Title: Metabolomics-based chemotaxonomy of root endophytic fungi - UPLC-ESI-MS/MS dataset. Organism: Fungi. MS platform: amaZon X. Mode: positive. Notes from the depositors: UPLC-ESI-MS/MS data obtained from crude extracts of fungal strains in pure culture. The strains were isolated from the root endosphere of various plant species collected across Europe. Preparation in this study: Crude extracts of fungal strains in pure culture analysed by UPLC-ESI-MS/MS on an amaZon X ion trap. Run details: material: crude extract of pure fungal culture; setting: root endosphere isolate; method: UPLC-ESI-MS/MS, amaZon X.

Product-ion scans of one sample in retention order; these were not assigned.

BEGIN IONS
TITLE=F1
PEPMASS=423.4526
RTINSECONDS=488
171.1135 138
173.1057 316
259.1691 107
267.0550 84
269.0977 96
277.1141 93
281.0844 86
282.1345 98
283.1674 256
284.1575 586
285.1697 163
293.1877 116
295.1339 167
307.2090 96
308.1372 162
321.1859 81
323.1379 82
332.2003 100
334.0771 129
335.2208 219
348.1223 192
350.1294 751
351.0846 94
353.1519 129
363.1403 92
368.0894 120
377.2119 121
387.2129 246
389.2144 107
395.2581 112
396.2707 81
403.2540 112
404.2454 219
405.2399 999
406.1846 246
407.1439 299
END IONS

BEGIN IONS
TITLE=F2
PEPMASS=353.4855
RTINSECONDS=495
150.9919 57
156.1092 58
157.1198 566
158.0509 81
159.1347 88
160.0693 56
161.0843 54
187.2378 74
202.0391 134
205.0556 68
216.1215 119
219.0435 217
234.1156 999
235.0864 250
243.1563 306
261.1587 384
262.2184 62
275.1534 159
277.1932 85
287.9636 153
289.1693 90
293.1686 105
295.2281 386
296.1158 50
302.0532 55
307.1477 285
308.1208 72
317.1416 72
318.1794 62
333.8850 53
334.2248 100
335.1743 403
336.1742 58
337.0087 128
337.1986 91
351.9431 168
END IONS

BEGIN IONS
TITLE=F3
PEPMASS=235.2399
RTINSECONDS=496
105.1098 64
117.1447 52
131.1366 303
135.1581 84
139.0796 119
141.0648 65
144.1178 112
147.1362 338
149.1556 52
151.1242 152
157.1253 384
158.1444 55
159.1402 999
160.1254 116
161.1396 197
162.1246 62
165.0946 115
175.1286 640
176.1471 406
179.0982 124
185.1061 468
186.0611 71
189.1101 865
190.1144 137
191.1220 893
192.1690 95
193.1164 247
202.0325 42
203.1179 769
204.1199 91
207.1111 307
217.0361 225
END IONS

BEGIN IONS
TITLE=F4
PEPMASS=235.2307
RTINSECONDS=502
117.1068 63
119.0833 135
131.1367 168
133.1464 76
135.1332 58
139.1383 135
144.1451 166
147.1536 309
151.0838 140
152.0462 65
157.1115 383
158.1156 103
159.1116 999
160.0790 124
161.1157 162
162.1742 46
165.1028 81
175.1171 584
176.0990 538
179.1443 225
185.0903 371
186.0470 64
188.0699 52
189.0954 917
190.2249 59
191.1278 886
192.1416 79
193.1449 207
203.0656 615
204.0351 117
205.1086 46
207.1061 307
215.1540 109
217.0830 205
218.1638 56
END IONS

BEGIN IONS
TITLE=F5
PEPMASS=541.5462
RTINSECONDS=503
519.2726 93
519.7562 44
532.3058 999
532.7260 560
533.2126 210
533.7583 63
END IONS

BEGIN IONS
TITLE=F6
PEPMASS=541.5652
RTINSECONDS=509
519.2593 82
519.7856 49
532.2921 999
532.7219 559
533.2052 171
533.7631 56
END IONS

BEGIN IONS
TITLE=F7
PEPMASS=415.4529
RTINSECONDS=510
117.1469 49
119.0949 999
120.1288 57
127.1607 63
133.0823 98
247.0575 59
260.3095 52
277.0478 119
279.1148 97
295.0473 359
296.0691 62
373.1859 58
385.0666 58
397.1288 112
398.1696 67
END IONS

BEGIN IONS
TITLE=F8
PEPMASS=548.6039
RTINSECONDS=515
526.2709 78
526.7789 49
539.3303 999
539.7343 595
540.2056 168
540.7719 42
END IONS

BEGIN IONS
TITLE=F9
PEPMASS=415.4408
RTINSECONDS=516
119.1203 999
120.1297 140
127.0947 69
133.1068 139
157.1060 40
247.0616 76
259.0992 71
277.0476 83
277.9258 72
279.2109 86
287.0961 74
288.9907 45
295.0166 511
296.0683 100
301.1463 63
332.1349 45
339.1553 45
355.1330 84
357.1013 47
370.1873 64
373.1653 65
379.2085 47
384.1157 46
387.0761 53
394.7414 52
396.1072 108
397.1495 176
398.1873 137
399.0538 52
END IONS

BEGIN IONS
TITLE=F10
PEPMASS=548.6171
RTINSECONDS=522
526.2976 64
526.8342 55
539.3459 999
539.7456 584
540.2130 195
540.7185 41
END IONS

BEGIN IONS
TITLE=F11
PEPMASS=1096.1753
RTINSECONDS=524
411.2588 50
456.3022 42
474.3111 48
538.2526 59
566.3376 72
601.3707 71
665.4013 149
666.3283 57
683.3704 66
748.4382 65
754.4052 150
755.4828 71
766.3947 44
810.4911 364
811.4811 171
842.4584 57
867.4904 92
868.4364 47
886.5190 158
887.5765 54
893.5204 74
894.5237 65
932.5627 54
950.5289 85
968.5693 78
969.4979 43
994.5541 75
1051.6328 755
1052.5864 371
1053.6116 46
1077.6511 999
1078.6138 550
1079.5570 98
END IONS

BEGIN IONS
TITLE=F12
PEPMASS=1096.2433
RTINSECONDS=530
324.2680 48
474.2761 44
538.3002 73
566.2825 48
601.4089 108
658.3642 42
665.3857 224
666.3898 69
683.3791 87
748.3708 62
754.3836 198
755.4430 71
810.5138 378
811.5327 152
842.5091 68
867.5037 86
868.5412 43
886.5071 167
887.5113 66
893.4742 68
894.5560 46
932.5502 57
950.4953 77
968.5699 59
994.5371 78
995.5906 40
1051.6390 762
1052.6113 465
1053.6143 81
1067.6672 63
1077.6194 999
1078.6179 570
1079.5881 116
END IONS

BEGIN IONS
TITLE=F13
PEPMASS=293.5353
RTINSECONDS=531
107.1180 53
121.0212 42
137.1048 932
138.0378 44
145.1303 44
147.1330 54
155.1020 76
160.1305 47
163.1431 44
165.1585 466
175.0791 54
183.1087 46
187.1253 40
191.1783 42
193.0763 45
201.1480 43
213.0695 46
215.2656 41
229.1051 92
247.1455 65
249.1048 49
251.1744 146
257.1553 166
258.1411 44
275.2020 999
276.1797 119
277.0863 51
END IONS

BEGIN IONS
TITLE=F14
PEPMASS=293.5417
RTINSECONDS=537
107.1468 44
109.0845 133
111.0977 45
132.0639 45
135.1328 62
137.0873 616
138.0964 46
139.0736 69
145.1681 129
147.1347 79
149.0415 85
159.1531 44
161.1323 55
163.1142 102
165.1824 347
167.1371 79
173.1235 74
177.1971 57
215.1549 56
231.0981 63
233.2611 57
236.0652 48
239.1219 96
241.0846 46
242.1274 89
247.1192 68
251.0854 69
257.1439 174
260.1735 205
275.1592 999
276.1714 82
277.2076 241
END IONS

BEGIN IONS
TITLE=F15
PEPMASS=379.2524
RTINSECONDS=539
223.2087 40
243.0728 40
247.0957 51
251.2018 53
252.0747 59
265.1198 63
273.0443 40
275.1295 163
277.1790 45
287.1906 68
293.1123 450
294.1196 58
305.1161 72
319.1605 190
321.1682 55
332.1618 68
333.2177 199
334.1534 56
335.0917 56
337.1681 290
343.1697 183
344.1708 43
348.1032 84
351.1797 62
357.1180 42
360.2280 139
361.1808 999
362.1078 222
362.9969 47
END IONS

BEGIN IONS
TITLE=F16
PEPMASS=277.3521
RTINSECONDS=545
109.1050 60
119.1133 47
121.1450 142
123.1582 124
133.1574 85
135.1392 166
145.1414 46
147.0767 125
149.1158 177
153.1292 78
157.0845 68
159.2014 78
161.1371 201
163.1710 178
165.0937 45
167.1467 62
171.1543 231
173.1434 56
175.1498 213
177.1174 96
179.1406 57
185.1712 79
189.0694 149
193.1448 161
203.1389 108
207.1132 375
208.1244 75
217.2111 350
221.1469 218
231.1500 232
235.1804 60
241.1710 872
242.1623 146
259.1798 999
260.2275 146
END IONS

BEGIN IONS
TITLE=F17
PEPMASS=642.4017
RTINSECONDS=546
317.2020 105
328.0959 55
330.0767 117
331.0728 186
332.1011 284
333.0720 59
346.1090 74
348.0686 999
349.1010 628
350.0686 189
351.1332 51
623.2878 110
624.1859 350
624.3522 59
625.1700 173
626.3257 52
END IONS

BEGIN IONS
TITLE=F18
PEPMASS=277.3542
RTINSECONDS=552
109.1442 163
119.0882 50
129.1368 58
131.1328 110
135.1620 170
137.0268 166
139.1071 54
147.1366 125
149.1286 262
153.0427 100
157.0728 59
159.1233 135
161.1497 156
162.1924 49
163.1478 194
165.1126 115
171.1740 85
173.1789 49
175.1431 174
177.0510 69
179.0924 63
181.1961 62
185.1205 60
189.1495 195
193.1067 250
195.1037 163
207.1236 530
217.1333 463
218.1453 51
221.1611 167
231.1455 126
235.1369 56
241.1517 999
242.1885 52
259.1617 937
261.2166 49
END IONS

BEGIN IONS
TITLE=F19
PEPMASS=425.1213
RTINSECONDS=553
149.1461 78
157.0552 99
189.1032 279
199.1218 63
211.1539 698
212.0310 86
213.0690 75
225.0966 156
227.1210 107
241.1413 76
243.1668 66
244.1361 104
249.1360 81
251.1394 119
253.0791 66
255.2038 66
261.1305 76
265.1585 182
267.1489 187
269.1466 999
270.1827 135
279.2280 137
283.1235 155
285.1779 105
291.1083 68
319.1906 98
323.2043 78
335.1857 70
337.1844 99
387.2616 78
389.2224 143
391.2413 93
405.2490 566
406.2387 212
407.2146 554
408.2412 190
END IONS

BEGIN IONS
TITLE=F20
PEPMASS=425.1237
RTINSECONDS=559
156.1388 85
161.1525 78
169.1182 129
171.1131 308
189.1346 101
199.1134 75
201.1283 74
209.0752 82
211.1576 95
227.1369 191
228.1314 199
229.1368 709
230.2023 114
241.1557 126
243.1475 66
245.1185 66
253.1061 80
257.1182 118
263.1792 108
265.1012 102
267.1364 181
269.1470 154
279.2292 100
283.1505 86
285.2192 68
295.1542 97
305.1384 88
307.1427 78
309.2042 82
319.1736 84
337.1863 119
389.1786 173
405.1871 373
406.2284 178
407.2643 999
408.2924 277
END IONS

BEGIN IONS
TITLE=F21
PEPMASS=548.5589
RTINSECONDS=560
497.7561 40
526.2699 95
530.2220 77
531.2706 56
539.3094 999
539.7522 592
540.2168 230
540.7208 84
END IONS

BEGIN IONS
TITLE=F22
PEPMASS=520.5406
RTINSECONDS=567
184.0604 999
502.2684 842
503.2895 225
504.3170 80
END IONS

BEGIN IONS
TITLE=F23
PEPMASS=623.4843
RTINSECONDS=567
300.0245 41
369.1221 442
370.1999 51
370.8995 43
423.1767 999
424.1146 154
441.2152 160
477.1801 443
478.2237 81
495.2003 418
496.1678 63
509.1147 63
551.1411 704
552.1119 279
569.1788 826
570.1295 135
571.1093 53
601.4905 45
END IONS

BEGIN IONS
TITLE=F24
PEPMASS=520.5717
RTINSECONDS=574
184.0391 333
502.2871 999
503.2842 283
504.2928 64
END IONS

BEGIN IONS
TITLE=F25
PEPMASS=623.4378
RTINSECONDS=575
295.2071 126
334.8324 210
352.2096 173
357.0928 213
369.0862 231
376.0942 212
377.0856 158
395.2408 137
423.1403 395
464.2307 155
472.0307 146
477.1512 321
478.1873 156
491.2444 134
495.1795 204
496.1914 211
525.6782 152
551.2097 304
553.1448 141
559.2524 173
563.2130 129
569.1147 347
569.2629 141
570.2314 279
576.1423 536
577.0641 149
578.2229 199
581.3330 174
586.8325 143
590.9513 169
604.2028 999
605.2497 978
606.2026 267
607.2548 257
613.7524 170
614.2493 143
END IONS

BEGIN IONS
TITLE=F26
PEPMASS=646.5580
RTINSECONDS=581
332.1183 155
333.1469 102
334.1449 999
335.1688 295
348.0789 66
349.1165 72
350.1277 608
351.1376 274
352.1174 105
610.1752 142
611.2291 91
628.2494 493
629.2359 270
630.2237 52
END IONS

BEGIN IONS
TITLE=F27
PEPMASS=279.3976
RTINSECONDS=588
107.1381 85
123.1100 61
131.0555 130
133.1182 71
135.1248 116
137.1653 94
145.1231 87
149.1182 232
151.1593 85
153.0968 134
155.1282 47
159.2032 64
161.1281 108
163.0913 151
165.1012 91
167.1164 256
173.1171 107
175.1528 71
177.0833 136
179.1511 90
181.1041 112
187.1620 118
191.1658 45
195.1974 123
209.1207 47
219.1938 271
223.1700 63
243.1802 999
244.1394 90
261.2022 952
262.1527 93
END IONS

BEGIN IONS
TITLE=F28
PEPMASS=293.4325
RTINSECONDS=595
109.1227 280
131.1120 45
135.1187 51
137.0939 744
138.0333 86
145.1631 71
155.0402 52
159.1807 50
163.0940 66
165.1254 602
166.1499 48
169.0982 51
173.0638 103
183.1509 66
187.1169 119
191.1786 87
215.1381 123
229.2200 42
239.1490 97
240.1247 60
257.2322 156
275.1611 999
276.2493 115
END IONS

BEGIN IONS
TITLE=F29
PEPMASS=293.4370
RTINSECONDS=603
107.1057 50
109.1074 163
121.0976 42
125.0502 41
137.0798 750
138.1164 62
147.1414 53
155.0103 40
159.1061 56
163.1673 58
165.1093 471
166.1450 43
173.0805 103
177.1207 41
183.1063 62
191.0401 47
215.1569 68
229.1769 74
239.1653 126
257.1439 143
275.1661 999
276.1845 80
277.1902 133
END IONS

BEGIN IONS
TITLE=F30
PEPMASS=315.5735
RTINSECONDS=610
119.9897 83
122.1155 287
156.0527 313
181.2089 187
191.0506 240
204.0219 161
216.9282 521
218.0428 243
251.2096 224
256.9550 45
261.1784 279
266.9594 330
269.1156 284
277.1775 147
279.1320 999
282.2715 238
286.0529 221
286.9583 100
294.0532 472
296.2632 915
296.8995 519
298.0892 246
298.2406 87
299.1747 201
306.0217 874
END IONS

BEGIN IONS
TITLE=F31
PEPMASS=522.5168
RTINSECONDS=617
184.0839 242
504.2940 999
505.3096 283
END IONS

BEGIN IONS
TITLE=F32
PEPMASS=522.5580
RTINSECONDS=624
184.0373 289
361.2185 44
405.1655 47
406.1996 52
407.2005 41
431.3102 325
432.2950 95
485.0221 45
503.1900 124
504.3072 999
505.3021 203
506.2830 78
END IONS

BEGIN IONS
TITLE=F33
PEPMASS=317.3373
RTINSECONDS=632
102.1156 232
106.0905 268
159.1154 267
162.0344 474
203.1156 317
214.8969 256
216.7460 309
216.9650 572
234.9455 340
235.8656 275
264.0572 355
278.9598 370
290.2092 201
290.7092 999
292.7717 275
297.3345 659
298.1608 196
299.1131 976
300.2296 347
301.0844 920
307.0219 300
END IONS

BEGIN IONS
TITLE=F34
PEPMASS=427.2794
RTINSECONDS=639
147.0903 46
149.1660 76
161.1683 41
189.1240 45
191.1539 76
219.2211 40
231.1293 74
261.1290 231
262.1826 47
265.1327 47
267.1902 97
269.1871 113
270.2428 47
271.1305 198
272.1378 54
283.1516 153
284.1915 89
285.1284 397
286.1096 52
287.1527 299
288.2379 51
301.1788 41
307.1148 74
313.2474 42
321.2133 60
325.1760 156
326.1754 41
339.2023 345
340.2192 130
381.1967 46
391.2268 57
407.2410 59
408.3206 45
409.2619 999
410.2581 312
411.2180 41
END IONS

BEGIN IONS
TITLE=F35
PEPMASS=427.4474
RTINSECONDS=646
121.1124 51
123.1619 92
157.1027 62
191.1469 63
219.0672 82
261.1275 158
267.2411 76
269.1685 95
270.1860 66
271.1896 61
283.1936 141
284.1593 109
285.1808 138
287.2217 119
288.1480 54
295.1809 76
297.1871 71
301.1422 66
303.1589 70
309.2484 87
315.1288 66
317.2253 65
321.1610 137
325.2047 121
329.1902 58
339.1508 202
340.2545 89
380.3407 64
386.1486 54
390.1770 85
391.2375 179
403.0333 57
408.2822 474
409.2629 999
410.2480 347
411.2529 52
END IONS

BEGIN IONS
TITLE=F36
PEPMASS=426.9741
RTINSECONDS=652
189.1302 60
255.1443 41
283.1749 98
285.1476 223
301.1609 85
324.3090 999
325.2964 273
337.1869 45
407.2369 243
408.2477 107
409.2517 88
END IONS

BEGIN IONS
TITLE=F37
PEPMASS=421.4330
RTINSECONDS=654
253.1256 41
268.1750 88
281.2213 43
331.1173 46
345.1772 64
367.2735 52
375.2628 63
385.2429 155
389.1621 110
402.2350 70
403.2196 999
404.2464 275
413.2125 50
END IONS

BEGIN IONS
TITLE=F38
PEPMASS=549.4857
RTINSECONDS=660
236.0894 87
335.2242 194
417.2880 240
418.1934 52
431.2633 190
432.2551 60
445.3010 734
446.2780 503
447.2829 999
448.3021 197
489.2546 683
490.2863 237
539.6948 54
END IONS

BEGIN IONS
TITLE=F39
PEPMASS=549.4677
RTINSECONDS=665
236.0744 96
315.1788 42
317.1555 83
335.1884 972
336.2222 235
377.3034 44
403.2298 316
404.2635 80
417.2556 49
445.2726 999
446.2589 628
447.2654 584
448.2610 141
461.2256 43
489.2840 472
490.2882 146
491.3231 48
518.2891 41
530.2559 135
531.2156 114
531.7111 41
532.1813 57
539.2610 336
539.7819 275
540.2927 119
540.7970 63
END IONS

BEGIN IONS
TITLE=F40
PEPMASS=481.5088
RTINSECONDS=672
283.1139 388
298.2078 83
308.2753 237
309.0866 76
312.2162 81
335.1724 116
338.1846 70
338.8346 68
353.1612 130
354.1387 225
365.1747 65
371.1078 84
381.1073 95
403.1808 83
406.1692 78
410.1264 62
421.2257 136
423.2552 66
428.3309 84
432.2924 108
434.1053 107
435.2257 108
436.2017 65
439.2133 97
445.3311 74
446.0389 75
449.5246 69
450.1895 103
460.1154 118
462.2991 500
463.2916 705
464.2820 408
465.2184 999
466.2949 224
467.1781 63
470.5548 109
END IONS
